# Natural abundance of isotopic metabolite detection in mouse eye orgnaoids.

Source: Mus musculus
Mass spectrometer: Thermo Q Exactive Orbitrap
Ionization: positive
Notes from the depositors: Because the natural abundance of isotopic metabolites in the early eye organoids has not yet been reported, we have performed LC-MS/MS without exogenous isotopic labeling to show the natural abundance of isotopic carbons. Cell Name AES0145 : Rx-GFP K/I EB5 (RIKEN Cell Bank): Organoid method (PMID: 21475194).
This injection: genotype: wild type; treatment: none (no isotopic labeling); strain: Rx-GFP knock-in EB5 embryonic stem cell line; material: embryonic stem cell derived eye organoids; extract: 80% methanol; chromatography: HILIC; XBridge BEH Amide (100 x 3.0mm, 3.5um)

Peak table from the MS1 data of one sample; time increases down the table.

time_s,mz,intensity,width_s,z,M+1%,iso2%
783,217.092,1.0e5,19,-,-,-
783,236.160,9.6e4,15,-,-,-
784,703.976,4.6e5,121,-,-,-
784,785.978,4.0e5,97,-,-,-
784,808.936,3.7e5,90,-,-,-
784,644.930,3.6e5,81,-,-,-
784,66.333,3.2e5,71,-,-,-
784,67.248,2.7e5,158,-,-,-
784,433.035,2.1e5,24,-,-,-
784,698.978,1.9e5,79,-,-,-
784,890.937,1.9e5,76,-,-,-
784,591.950,1.9e5,87,-,-,-
784,458.970,1.5e5,87,-,-,-
784,515.047,1.5e5,39,-,-,-
784,855.497,1.2e5,34,-,-,-
784,151.016,1.2e5,47,-,-,-
786,322.970,3.1e5,150,-,-,-
786,78.031,1.4e5,56,-,-,-
786,518.015,1.2e5,23,-,-,-
786,157.097,1.1e5,11,-,-,-
788,104.996,6.9e5,89,-,-,-
788,172.980,2.2e5,47,-,-,-
788,82.026,2.1e5,98,-,-,-
788,187.010,1.9e5,26,-,-,-
788,125.071,1.7e5,21,-,-,-
788,578.960,1.6e5,56,-,-,-
789,598.988,2.7e5,95,-,-,-
789,821.982,1.3e5,19,-,-,-
791,227.991,7.2e5,136,-,-,-
791,497.966,5.6e5,89,-,-,-
791,449.076,3.4e5,16,-,-,-
791,550.949,2.1e5,13,-,-,-
791,146.025,1.7e5,50,-,-,-
791,418.988,1.6e5,179,-,-,-
791,132.130,1.3e5,23,-,-,-
791,177.074,9.3e4,16,-,-,-
792,539.972,5.9e5,102,-,-,-
792,493.040,3.5e5,15,-,-,-
792,427.094,2.3e5,21,-,-,-
792,568.991,1.3e5,16,-,-,-
792,436.012,1.1e5,92,-,-,-
792,128.108,1.1e5,18,-,-,-
792,205.155,1.1e5,11,-,-,-
792,141.102,8.7e4,10,-,-,-
794,599.015,5.0e5,97,-,-,-
794,568.490,4.6e5,63,-,-,-
794,471.058,3.6e5,19,-,-,-
794,622.975,1.8e5,123,-,-,-
794,169.097,1.4e5,24,-,-,-
794,179.139,1.3e5,29,-,-,-
794,600.968,1.1e5,23,-,-,-
794,186.974,1.1e5,15,-,-,-
794,207.972,9.9e4,8,-,-,-
797,826.478,1.3e5,40,-,-,-
797,837.955,1.2e5,32,-,-,-
797,658.479,8.2e4,16,-,-,-
799,294.963,2.6e5,103,-,-,-
799,137.068,1.5e5,24,-,-,-
799,105.021,1.1e5,10,-,-,-
799,171.159,1.1e5,35,-,-,-
799,148.023,1.1e5,100,-,-,-
799,249.135,9.4e4,39,-,-,-
801,187.004,6.1e5,32,-,-,-
802,457.969,4.2e5,124,-,-,-
802,171.131,1.3e5,45,-,-,-
802,64.020,1.3e5,6,-,-,-
802,219.143,1.2e5,34,-,-,-
802,186.966,1.2e5,37,-,-,-
802,228.180,1.1e5,18,-,-,-
802,896.499,1.0e5,15,-,-,-
802,201.169,9.5e4,11,-,-,-
802,666.985,8.9e4,15,-,-,-
804,105.046,2.4e5,58,-,-,-
804,351.019,1.7e5,10,-,-,-
804,230.120,1.6e5,66,-,-,-
804,125.070,1.5e5,13,-,-,-
804,657.121,1.4e5,11,-,-,-
804,691.995,1.3e5,18,-,-,-
804,237.172,1.0e5,21,-,-,-
804,91.095,1.0e5,37,-,-,-
804,723.066,9.3e4,8,-,-,-
804,354.009,9.0e4,24,-,-,-
805,128.948,2.0e5,39,-,-,-
807,650.492,2.6e5,65,-,-,-
807,217.104,1.6e5,60,-,-,-
807,701.084,1.2e5,8,-,-,-
807,104.963,1.2e5,21,-,-,-
809,690.992,6.9e5,63,-,-,-
809,485.986,2.3e5,44,-,-,-
809,186.977,1.2e5,35,-,-,-
810,638.009,2.9e5,50,-,-,-
810,796.955,2.0e5,37,-,-,-
810,269.026,1.3e5,16,-,-,-
810,500.991,1.1e5,61,-,-,-
812,268.979,4.4e5,108,-,-,-
812,106.026,3.7e5,90,-,-,-
812,691.493,2.2e5,63,-,-,-
812,269.022,2.0e5,128,-,-,-
812,498.468,1.9e5,37,-,-,-
812,837.954,1.5e5,26,-,-,-
812,662.472,1.5e5,66,-,-,-
812,582.994,1.3e5,24,-,-,-
812,720.513,1.3e5,27,-,-,-
812,126.055,1.2e5,26,-,-,-
812,638.512,1.1e5,35,-,-,-
812,773.995,1.1e5,10,-,-,-
812,87.749,1.1e5,147,-,-,-
812,236.160,7.8e4,13,-,-,-
813,187.009,2.3e5,39,-,-,-
813,895.997,1.8e5,47,-,-,-
813,744.475,1.7e5,73,-,-,-
813,509.947,1.7e5,76,-,-,-
813,884.016,1.6e5,27,-,-,-
813,679.512,1.3e5,18,-,-,-
813,780.980,1.3e5,23,-,-,-
813,264.201,1.2e5,31,-,-,-
813,176.099,1.0e5,56,-,-,-
813,135.103,9.4e4,31,-,-,-
813,241.161,9.1e4,18,-,-,-
813,108.250,8.7e4,73,-,-,-
813,147.094,7.4e4,13,-,-,-
815,825.976,2.6e5,60,-,-,-
815,843.517,1.2e5,16,-,-,-
815,802.515,1.1e5,21,-,-,-
815,187.153,1.1e5,16,-,-,-
815,235.154,7.7e4,11,-,-,-
817,802.015,2.7e5,29,-,-,-
817,714.952,1.6e5,27,-,-,-
817,878.957,1.0e5,15,-,-,-
817,505.954,9.7e4,24,-,-,-
817,268.949,9.5e4,10,-,-,-
818,579.969,7.1e5,60,-,-,-
818,731.993,5.8e5,39,2,50,-
818,661.971,5.0e5,56,-,-,-
818,621.974,4.8e5,128,-,-,-
818,763.019,3.3e5,94,-,-,-
818,726.933,2.9e5,92,-,-,-
818,65.013,2.9e5,81,-,-,-
818,761.514,1.9e5,40,-,-,-
818,632.950,1.8e5,55,-,-,-
818,568.992,1.6e5,27,-,-,-
818,532.960,1.2e5,29,-,-,-
820,527.489,5.0e5,58,-,-,-
820,772.994,4.2e5,48,2,48,-
820,187.045,2.4e5,23,-,-,-
820,229.025,1.7e5,155,-,-,-
820,105.101,8.6e4,16,-,-,-
821,64.018,6.3e5,31,-,-,-
821,813.996,3.6e5,45,-,-,-
821,64.019,2.0e5,39,-,-,-
821,539.470,1.7e5,40,-,-,-
821,855.497,9.3e4,10,-,-,-
821,867.477,8.9e4,10,-,-,-
823,609.490,3.8e5,29,-,-,-
823,720.013,3.0e5,35,-,-,-
823,785.474,1.4e5,15,-,-,-
823,120.003,9.7e4,26,-,-,-
823,669.958,8.8e4,23,-,-,-
825,743.974,3.7e5,32,-,-,-
825,867.980,3.6e5,85,-,-,-
825,350.983,3.0e5,87,-,-,-
825,106.999,2.3e5,141,-,-,-
825,105.039,1.8e5,26,-,-,-
825,814.497,1.6e5,18,-,-,-
825,97.076,7.2e4,11,-,-,-
826,681.016,4.0e5,121,-,-,-
826,673.951,2.6e5,44,-,-,-
826,854.996,2.1e5,44,-,-,-
826,580.470,2.1e5,32,-,-,-
826,531.985,1.7e5,10,-,-,-
826,621.471,1.4e5,55,-,-,-
826,691.994,1.3e5,18,-,-,-
826,572.964,1.3e5,19,-,-,-
826,408.058,1.2e5,29,-,-,-
826,147.016,1.2e5,26,-,-,-
826,78.031,1.1e5,8,-,-,-
826,680.989,1.0e5,23,-,-,-
826,64.022,1.0e5,13,-,-,-
828,786.952,2.9e5,110,-,-,-
828,527.991,1.9e5,94,-,-,-
828,64.020,1.4e5,19,-,-,-
828,218.051,1.1e5,26,-,-,-
830,104.996,7.0e5,10,-,-,-
830,269.013,6.6e5,23,-,-,-
830,64.018,5.2e5,10,-,-,-
830,187.024,1.1e5,19,-,-,-
831,496.958,2.9e5,16,-,-,-
831,104.999,1.9e5,10,-,-,-
831,128.958,1.8e5,16,-,-,-
831,868.954,1.7e5,76,-,-,-
833,704.951,3.7e5,100,-,-,-
833,390.993,3.6e5,132,-,-,-
833,562.929,3.2e5,13,-,-,-
833,434.984,3.1e5,129,-,-,-
833,147.998,2.9e5,133,-,-,-
833,207.972,1.1e5,13,-,-,-
834,144.985,6.4e5,126,-,-,-
834,540.947,6.3e5,63,-,-,-
834,622.949,5.7e5,92,-,-,-
834,518.965,4.5e5,15,-,-,-
834,458.945,4.4e5,16,-,-,-
834,398.923,4.4e5,10,-,-,-
834,480.926,3.4e5,8,-,-,-
834,225.205,3.2e5,6,-,-,-
834,414.954,2.8e5,13,-,-,-
834,493.012,2.3e5,11,-,-,-
834,542.926,2.0e5,8,-,-,-
834,624.929,1.7e5,6,-,-,-
834,169.980,1.5e5,118,-,-,-
834,237.172,1.4e5,396,-,-,-
834,600.969,1.2e5,16,-,-,-
834,655.937,8.9e4,19,-,-,-
836,316.920,7.2e5,11,-,-,-
836,294.938,6.3e5,11,-,-,-
836,411.009,4.2e5,11,1,22,-
836,104.008,2.8e5,28,-,-,-
836,460.923,1.6e5,6,-,-,-
836,378.920,1.4e5,10,-,-,-
836,436.962,1.4e5,6,-,-,-
836,268.915,1.3e5,13,-,-,-
836,156.985,1.1e5,19,-,-,-
838,310.040,4.8e5,21,-,-,-
838,122.071,4.3e5,11,-,-,-
838,266.923,2.8e5,11,-,-,-
838,392.043,2.0e5,10,-,-,-
838,128.958,2.0e5,21,-,-,-
838,272.957,1.9e5,11,-,-,-
838,249.001,1.9e5,25,-,-,-
838,128.949,1.8e5,15,-,-,-
838,146.925,1.5e5,23,-,-,-
838,551.952,1.4e5,31,-,-,-
838,226.930,1.3e5,25,-,-,-
838,212.936,9.3e4,7,-,-,-
838,252.928,7.8e4,13,-,-,-
839,296.918,3.6e5,15,-,-,-
839,178.059,3.3e5,15,-,-,-
839,318.899,2.8e5,15,-,-,-
839,274.910,2.2e5,15,-,-,-
839,132.096,1.4e5,13,-,-,-
839,164.930,1.4e5,28,-,-,-
841,78.956,4.8e5,25,-,-,-
841,184.920,1.9e5,18,-,-,-
843,330.072,1.6e5,144,-,-,-
843,217.104,9.7e4,112,-,-,-
843,427.094,7.3e4,33,-,-,-
844,268.029,2.2e5,58,-,-,-
844,250.891,1.6e5,18,-,-,-
844,142.026,1.5e5,46,-,-,-
844,142.948,1.5e5,20,-,-,-
844,570.997,1.1e5,18,-,-,-
844,286.996,1.1e5,31,-,-,-
844,207.028,9.6e4,58,-,-,-
844,164.008,8.8e4,36,-,-,-
844,130.142,8.1e4,97,-,-,-
844,274.936,8.0e4,8,-,-,-
844,118.090,7.7e4,12,-,-,-
844,230.186,6.2e4,20,-,-,-
844,162.122,5.9e4,13,-,-,-
846,222.005,1.3e5,48,-,-,-
846,508.002,1.0e5,20,-,-,-
846,146.171,8.0e4,10,-,-,-
846,260.205,7.4e4,102,-,-,-
846,263.197,7.1e4,13,-,-,-
846,270.965,6.7e4,26,-,-,-
848,223.074,8.9e4,25,-,-,-
848,350.032,8.3e4,40,-,-,-
848,120.102,6.2e4,18,-,-,-
848,199.154,6.1e4,16,-,-,-
849,132.097,1.5e5,21,-,-,-
849,160.901,8.3e4,45,-,-,-
849,165.001,7.5e4,78,-,-,-
849,119.080,6.5e4,20,-,-,-
851,288.058,3.4e5,64,-,-,-
851,75.063,5.9e4,28,-,-,-
851,67.042,5.8e4,40,-,-,-
852,206.027,7.2e5,74,-,-,-
852,208.025,1.1e5,40,-,-,-
852,404.024,8.9e4,20,-,-,-
852,204.993,7.6e4,26,-,-,-
852,114.063,7.4e4,25,-,-,-
852,116.067,6.8e4,25,-,-,-
852,157.133,6.6e4,59,-,-,-
852,141.085,6.6e4,18,-,-,-
852,229.040,6.1e4,41,-,-,-
852,178.133,5.8e4,17,-,-,-
854,116.075,7.9e4,74,-,-,-
854,182.164,7.4e4,25,-,-,-
854,221.177,6.8e4,13,-,-,-
854,190.153,6.1e4,13,-,-,-
856,118.090,8.4e4,10,-,-,-
856,146.171,7.2e4,21,-,-,-
857,502.002,3.3e5,18,-,-,-
857,547.971,3.0e5,18,1,22,-
857,506.940,1.3e5,18,-,-,-
857,246.181,1.3e5,23,-,-,-
857,528.939,9.8e4,10,-,-,-
857,168.077,6.9e4,40,-,-,-
857,200.023,5.8e4,12,-,-,-
857,632.909,5.8e4,8,-,-,-
859,523.971,2.4e5,18,-,-,-
859,506.957,1.9e5,18,-,-,-
859,132.097,1.8e5,30,-,-,-
859,569.952,1.5e5,20,-,-,-
859,484.975,1.3e5,18,-,-,-
859,564.996,7.9e4,12,-,-,-
859,130.124,7.2e4,20,-,-,-
859,178.108,5.8e4,15,-,-,-
862,116.108,1.1e5,53,-,-,-
862,118.090,7.3e4,17,-,-,-
862,186.113,5.5e4,36,-,-,-
867,243.074,6.8e4,36,-,-,-
867,152.071,6.1e4,41,-,-,-
869,120.084,5.8e4,10,-,-,-
869,100.086,5.7e4,12,-,-,-
871,184.080,1.7e5,26,-,-,-
871,267.127,6.6e4,104,-,-,-
871,168.963,6.3e4,30,-,-,-
871,170.058,5.0e4,17,-,-,-
871,241.174,4.5e4,10,-,-,-
872,101.071,7.9e4,30,-,-,-
872,203.232,6.1e4,8,-,-,-
872,326.013,5.3e4,18,-,-,-
874,370.048,9.6e4,86,-,-,-
874,146.982,7.5e4,48,-,-,-
874,75.063,7.5e4,51,-,-,-
874,173.138,7.1e4,59,-,-,-
874,146.171,7.0e4,36,-,-,-
874,202.180,6.3e4,12,-,-,-
876,184.082,2.8e5,31,-,-,-
876,247.166,1.8e5,121,-,-,-
876,110.071,1.2e5,121,-,-,-
876,184.062,1.1e5,20,-,-,-
876,114.070,1.0e5,79,-,-,-
876,118.090,8.6e4,25,-,-,-
876,233.168,6.5e4,31,-,-,-
876,168.149,6.0e4,13,-,-,-
876,181.143,5.1e4,15,-,-,-
877,244.011,1.8e5,68,-,-,-
877,184.180,6.3e4,33,-,-,-
877,175.090,6.0e4,17,-,-,-
877,136.940,5.3e4,15,-,-,-
879,207.158,2.7e5,45,-,-,-
879,154.122,6.9e4,30,-,-,-
879,175.134,5.3e4,13,-,-,-
881,172.152,8.3e4,155,-,-,-
881,173.078,5.4e4,21,-,-,-
882,411.102,7.3e4,31,-,-,-
882,79.029,6.1e4,20,-,-,-
884,367.138,2.9e5,54,-,-,-
884,101.071,1.4e5,12,-,-,-
884,204.220,1.0e5,74,-,-,-
884,114.063,9.8e4,137,-,-,-
884,201.152,8.9e4,89,-,-,-
884,116.067,8.4e4,23,-,-,-
884,198.122,7.2e4,92,-,-,-
885,132.097,1.9e5,33,-,-,-
885,147.076,5.2e4,18,-,-,-
887,389.120,1.5e5,48,-,-,-
887,130.124,7.7e4,10,-,-,-
887,125.098,4.9e4,12,-,-,-
889,184.064,3.0e5,73,-,-,-
889,203.140,5.2e4,41,-,-,-
890,483.991,1.8e5,20,-,-,-
890,114.062,9.7e4,336,-,-,-
890,527.940,8.2e4,13,-,-,-
890,224.027,7.3e4,41,-,-,-
890,87.074,5.6e4,21,-,-,-
890,105.074,5.5e4,38,-,-,-
890,90.052,5.2e4,18,-,-,-
890,164.067,5.2e4,13,-,-,-
892,118.077,2.8e5,50,-,-,-
892,266.063,2.2e5,73,-,-,-
892,132.097,2.0e5,33,-,-,-
892,505.958,1.8e5,18,-,-,-
892,284.032,1.7e5,58,-,-,-
892,185.070,1.2e5,78,-,-,-
892,100.086,7.9e4,30,-,-,-
892,454.276,7.2e4,21,-,-,-
892,286.086,5.5e4,10,-,-,-
892,522.986,5.4e4,8,-,-,-
894,262.050,7.1e5,56,-,-,-
894,99.092,7.8e4,10,-,-,-
894,193.127,6.9e4,46,-,-,-
894,75.055,6.3e4,17,-,-,-
894,223.032,5.6e4,28,-,-,-
894,126.077,5.0e4,25,-,-,-
895,348.066,1.9e5,84,-,-,-
895,304.097,8.9e4,56,-,-,-
895,101.071,7.8e4,17,-,-,-
895,125.000,6.2e4,50,-,-,-
895,274.274,5.8e4,25,-,-,-
895,147.076,5.3e4,12,-,-,-
895,203.213,5.3e4,15,-,-,-
897,186.077,2.9e5,63,-,-,-
897,188.115,1.8e5,15,-,-,-
897,160.126,1.6e5,158,-,-,-
897,307.090,1.5e5,64,-,-,-
897,168.123,8.5e4,56,-,-,-
897,187.117,5.8e4,17,-,-,-
897,67.042,5.5e4,15,-,-,-
